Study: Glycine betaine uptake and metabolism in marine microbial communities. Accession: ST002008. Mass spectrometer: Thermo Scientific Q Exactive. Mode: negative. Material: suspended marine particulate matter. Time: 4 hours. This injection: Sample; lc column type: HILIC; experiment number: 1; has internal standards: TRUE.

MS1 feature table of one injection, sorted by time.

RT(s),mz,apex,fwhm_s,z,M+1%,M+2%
566,60.9831,6.1e5,8,-,-,-
566,68.0130,1.7e5,4,-,-,-
566,107.0370,6.3e4,16,-,-,-
567,94.9559,1.7e5,34,-,-,-
567,61.9985,8.7e4,11,-,-,-
568,115.0026,3.0e5,20,-,-,-
568,228.0698,4.2e4,15,-,-,-
569,179.8597,7.7e4,18,-,-,-
569,206.8219,7.3e4,7,-,-,-
570,246.0573,1.8e5,54,-,-,-
571,137.8909,6.0e4,7,-,-,-
572,61.0169,1.6e5,9,-,-,-
572,60.9672,8.4e4,7,-,-,-
572,76.9688,4.7e4,9,-,-,-
573,189.0774,8.0e4,11,-,-,-
573,199.1699,6.7e4,14,-,-,-
573,132.9212,5.6e4,24,-,-,-
573,193.0501,4.9e4,13,-,-,-
573,162.8382,4.4e4,7,-,-,-
574,145.0511,4.3e5,13,-,-,-
574,148.0507,1.8e5,12,-,-,-
574,95.0240,8.8e4,13,-,-,-
574,125.0345,7.7e4,11,-,-,-
575,162.0664,6.2e4,12,-,-,-
575,114.0185,6.0e4,23,-,-,-
575,61.9912,5.9e4,10,-,-,-
575,217.1080,5.0e4,9,-,-,-
576,171.0659,2.9e5,15,-,-,-
576,228.8655,7.9e4,33,-,-,-
576,172.0067,6.1e4,22,-,-,-
577,127.0754,9.7e4,9,-,-,-
577,188.0924,9.2e4,18,-,-,-
579,150.8596,6.2e4,37,-,-,-
579,61.0034,1.9e5,4,-,-,-
580,137.9396,4.6e4,13,-,-,-
581,162.9817,4.4e4,11,-,-,-
582,131.0353,3.7e5,4,-,-,-
582,118.0400,2.1e5,4,-,-,-
582,90.0086,1.0e5,6,-,-,-
582,172.0621,1.0e5,4,-,-,-
582,146.0714,8.8e4,6,-,-,-
582,150.8876,7.4e4,16,-,-,-
582,74.0235,6.7e4,6,-,-,-
582,138.0663,5.7e4,12,-,-,-
582,185.0824,5.7e4,4,-,-,-
582,179.0343,5.3e4,10,-,-,-
582,146.0351,5.1e4,10,-,-,-
582,213.0884,4.8e4,7,-,-,-
582,102.0549,3.8e4,8,-,-,-
582,206.8221,2.8e4,7,-,-,-
583,208.9023,9.4e4,37,-,-,-
583,61.0363,8.5e4,12,-,-,-
583,61.9983,6.2e4,11,-,-,-
584,61.0169,1.0e5,6,-,-,-
585,184.0068,2.9e5,51,-,-,-
585,112.9981,2.2e5,59,-,-,-
585,111.9257,1.6e5,34,-,-,-
585,193.9786,1.5e5,12,-,-,-
585,197.9728,8.4e4,15,-,-,-
585,144.9690,6.4e4,18,-,-,-
585,108.9188,4.0e4,8,-,-,-
586,195.9756,2.3e5,12,-,-,-
586,112.9845,2.1e5,44,-,-,-
586,114.9192,1.8e5,57,-,-,-
586,87.9715,1.5e5,15,-,-,-
586,123.9483,6.3e4,17,-,-,-
587,126.9025,3.1e5,46,-,-,-
587,140.9749,2.2e5,13,-,-,-
587,89.9685,1.1e5,19,-,-,-
588,244.0827,5.4e5,11,1,12,-
588,131.0354,2.8e5,6,-,-,-
588,142.9720,2.4e5,17,-,-,-
588,74.9390,2.2e5,20,-,-,-
588,60.8696,1.9e5,9,-,-,-
588,125.8989,4.5e4,7,-,-,-
588,303.9802,4.4e4,4,-,-,-
589,226.8685,6.8e4,10,3,46,-
589,301.9827,5.0e4,6,-,-,-
590,187.0970,1.7e5,15,-,-,-
590,286.8802,1.3e5,57,-,-,-
590,152.0014,8.8e4,21,-,-,-
590,129.0547,3.7e4,7,-,-,-
591,130.9243,7.6e4,12,-,-,-
591,162.8382,6.1e4,12,-,-,-
592,148.8629,4.1e5,48,-,-,-
592,136.8621,2.9e5,74,-,-,-
592,202.8279,8.9e4,6,-,-,-
592,138.8592,6.3e4,20,-,-,-
593,108.9363,2.0e5,16,-,-,-
593,88.0028,1.6e5,50,-,-,-
593,204.8250,1.1e5,6,-,-,-
593,262.7841,9.3e4,4,-,-,-
593,264.7812,7.8e4,6,-,-,-
594,145.0510,5.3e5,12,-,-,-
594,289.0699,2.4e5,7,-,-,-
594,188.8792,2.2e5,5,-,-,-
594,147.0667,1.9e5,8,-,-,-
594,186.8820,1.8e5,6,-,-,-
594,107.0240,1.6e5,8,-,-,-
594,170.9130,1.5e5,7,-,-,-
594,214.8589,1.5e5,5,-,-,-
594,208.8428,1.3e5,4,-,-,-
594,291.0670,1.0e5,6,-,-,-
595,92.9588,4.0e5,59,-,-,-
595,224.8118,3.4e5,4,-,-,-
595,226.8090,2.6e5,4,-,-,-
595,222.8146,2.5e5,3,-,-,-
595,162.8418,2.4e5,5,-,-,-
595,206.8455,1.7e5,7,-,-,-
595,168.9158,1.5e5,7,-,-,-
595,175.0618,1.3e5,13,-,-,-
595,212.8616,1.1e5,4,-,-,-
595,190.8764,1.1e5,5,-,-,-
595,65.9972,1.1e5,12,-,-,-
595,93.9595,8.3e4,11,-,-,-
595,132.8991,7.4e4,7,-,-,-
596,159.9046,2.3e5,8,-,-,-
596,125.0346,8.6e4,6,-,-,-
596,174.8278,8.2e4,4,-,-,-
597,169.8332,5.7e5,6,-,-,-
597,170.8326,3.8e5,8,-,-,-
597,92.0242,3.7e5,8,-,-,-
597,171.8307,3.6e5,5,-,-,-
597,168.8356,2.3e5,6,-,-,-
597,82.0398,1.9e5,10,-,-,-
597,124.0506,1.7e5,10,-,-,-
597,110.0348,1.6e5,13,-,-,-
597,173.0819,8.9e4,6,-,-,-
597,96.0080,8.1e4,8,-,-,-
598,167.8360,5.2e5,6,-,-,-
598,172.8295,2.7e5,5,-,-,-
598,257.9393,1.7e5,16,-,-,-
598,150.9496,1.1e5,4,-,-,-
599,60.8696,3.9e5,8,-,-,-
599,129.0911,1.5e5,58,-,-,-
599,138.0187,9.6e4,12,-,-,-
599,210.0590,9.6e4,10,-,-,-
600,157.0511,3.5e5,8,-,-,-
600,131.0354,3.5e5,9,-,-,-
600,198.0779,1.3e5,10,-,-,-
600,189.0774,1.2e5,8,-,-,-
600,144.0558,1.1e5,9,-,-,-
601,60.9570,3.0e5,9,-,-,-
601,87.0076,1.6e5,71,-,-,-
601,253.0930,1.3e5,8,-,-,-
602,283.2645,4.1e5,78,-,-,-
602,63.9995,1.2e5,7,-,-,-
602,108.0192,1.1e5,13,-,-,-
602,117.0182,1.1e5,27,-,-,-
603,123.9010,3.8e5,76,-,-,-
603,61.9985,1.5e5,8,-,-,-
603,134.0714,6.3e4,7,-,-,-
604,346.8721,2.7e5,15,-,-,-
604,116.9334,1.6e5,38,-,-,-
605,61.0024,4.4e5,6,-,-,-
605,348.8700,1.9e5,18,-,-,-
605,166.0536,4.2e5,65,-,-,-
607,174.9737,1.0e5,8,-,-,-
607,136.0505,4.3e5,6,-,-,-
607,82.0286,4.1e5,17,-,-,-
607,148.0507,3.9e5,13,-,-,-
607,121.0509,3.7e5,5,-,-,-
607,133.0509,3.3e5,12,-,-,-
607,122.0349,3.2e5,7,-,-,-
607,95.0239,2.4e5,11,-,-,-
607,111.0553,2.0e5,12,-,-,-
607,162.0665,2.0e5,20,-,-,-
607,76.9688,1.3e5,19,-,-,-
607,95.9790,8.5e4,8,-,-,-
608,61.0088,1.3e5,14,-,-,-
608,280.9057,1.2e5,12,-,-,-
608,127.8962,9.5e4,8,-,-,-
610,129.0183,3.4e5,13,-,-,-
611,71.0126,5.5e5,19,-,-,-
611,63.9995,1.5e5,6,-,-,-
612,198.9555,1.3e5,15,-,-,-
613,130.0400,2.5e5,7,-,-,-
613,147.0667,1.5e5,16,-,-,-
613,274.9094,1.1e5,6,-,-,-
613,146.0238,1.0e5,24,-,-,-
613,246.9300,1.0e5,7,-,-,-
614,61.9984,1.8e5,7,-,-,-
615,61.0269,2.9e5,33,-,-,-
615,72.0079,1.2e5,16,-,-,-
615,293.1760,8.3e4,8,-,-,-
615,192.9718,7.9e4,7,-,-,-
617,85.0283,1.8e5,19,-,-,-
618,125.8989,1.9e5,32,-,-,-
619,117.0183,1.4e5,29,-,-,-
619,148.0507,4.3e5,4,-,-,-
619,82.0286,4.1e5,6,-,-,-
619,110.0348,2.5e5,5,-,-,-
619,111.0552,2.0e5,12,-,-,-
619,133.0509,1.9e5,9,-,-,-
619,189.0775,1.4e5,16,-,-,-
619,111.0188,9.4e4,7,-,-,-
619,96.0080,8.1e4,12,-,-,-
620,92.0242,3.8e5,6,-,-,-
620,68.0130,3.3e5,16,-,-,-
620,115.0753,2.8e5,91,-,-,-
